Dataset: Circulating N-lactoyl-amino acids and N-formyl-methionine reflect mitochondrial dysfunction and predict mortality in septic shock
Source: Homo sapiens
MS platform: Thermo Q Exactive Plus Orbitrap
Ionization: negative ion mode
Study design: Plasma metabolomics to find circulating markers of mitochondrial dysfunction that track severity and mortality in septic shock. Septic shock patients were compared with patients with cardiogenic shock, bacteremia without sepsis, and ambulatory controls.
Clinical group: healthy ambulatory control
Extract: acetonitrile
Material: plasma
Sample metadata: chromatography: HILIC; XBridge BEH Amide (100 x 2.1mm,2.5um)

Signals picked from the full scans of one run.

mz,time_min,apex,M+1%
173.987,1.46,8.5e5,-
242.013,1.46,7.8e5,-
752.124,1.46,7.6e5,43
265.032,1.46,7.4e5,23
299.259,1.46,7.3e5,-
237.150,1.46,5.2e5,-
657.107,1.46,4.8e5,-
573.452,1.46,4.4e5,36
269.212,1.46,4.3e5,31
146.061,1.46,4.2e5,-
316.869,1.46,3.0e5,-
419.208,1.46,2.8e5,-
575.468,1.46,2.8e5,-
96.009,1.46,2.7e5,-
329.176,1.46,2.6e5,-
258.044,1.46,2.5e5,-
190.051,1.46,2.0e5,-
462.112,1.46,1.1e5,-
225.070,1.47,8.3e5,25
497.066,1.47,7.1e5,27
225.060,1.47,6.2e5,28
70.794,1.47,6.0e5,-
399.062,1.47,4.6e5,-
295.228,1.47,4.4e5,-
232.059,1.47,4.3e5,-
212.075,1.47,3.9e5,-
293.213,1.47,3.8e5,-
677.253,1.47,2.9e5,-
185.155,1.47,2.9e5,-
401.059,1.47,2.5e5,-
413.047,1.47,2.5e5,-
70.571,1.47,2.4e5,-
267.197,1.47,2.0e5,-
130.066,1.47,1.5e5,-
71.016,1.47,1.1e5,-
111.000,1.47,7.6e4,-
195.139,1.49,6.8e5,-
271.228,1.49,5.9e5,24
126.017,1.49,2.9e5,-
92.027,1.49,2.7e5,-
267.044,1.49,2.4e5,-
233.136,1.49,2.3e5,-
892.607,1.49,2.2e5,64
319.244,1.49,1.7e5,-
70.793,1.49,1.3e5,-
79.766,1.49,1.3e5,-
265.145,1.49,1.2e5,-
176.072,1.49,8.9e4,-
838.561,1.51,8.4e5,48
183.139,1.51,7.3e5,-
823.561,1.51,4.7e5,-
312.823,1.51,3.1e5,-
852.612,1.51,2.1e5,36
162.020,1.51,2.0e5,-
404.208,1.51,1.7e5,-
209.119,1.51,1.7e5,-
84.009,1.51,1.7e5,-
851.595,1.51,1.5e5,-
826.597,1.51,1.4e5,-
91.019,1.51,7.3e4,-
99.046,1.51,6.0e4,-
679.269,1.53,8.6e5,36
402.075,1.53,6.5e5,24
137.024,1.53,5.9e5,13
193.123,1.53,5.4e5,-
241.181,1.53,4.4e5,14
221.155,1.53,4.3e5,-
236.105,1.53,4.2e5,-
230.905,1.53,3.6e5,-
239.165,1.53,3.1e5,-
251.129,1.53,2.8e5,-
825.578,1.53,2.7e5,-
309.171,1.53,2.3e5,-
225.113,1.53,1.4e5,-
220.147,1.53,1.1e5,-
115.004,1.53,4.3e4,-
762.508,1.55,5.8e5,43
748.529,1.55,4.9e5,45
750.544,1.55,4.4e5,56
722.514,1.55,4.4e5,47
814.561,1.55,4.2e5,65
746.514,1.55,4.0e5,39
764.523,1.55,3.8e5,52
163.077,1.55,3.6e5,-
593.479,1.55,2.2e5,48
827.594,1.55,1.9e5,42
774.546,1.55,1.7e5,-
192.981,1.55,1.4e5,-
445.333,1.55,1.3e5,-
147.118,1.55,1.3e5,-
156.013,1.55,1.3e5,-
455.094,1.55,1.2e5,-
772.529,1.55,1.1e5,-
227.165,1.55,7.9e4,-
766.539,1.57,8.4e5,50
742.540,1.57,7.7e5,44
738.508,1.57,7.7e5,47
180.103,1.57,7.6e5,-
790.563,1.57,6.5e5,44
714.509,1.57,6.0e5,-
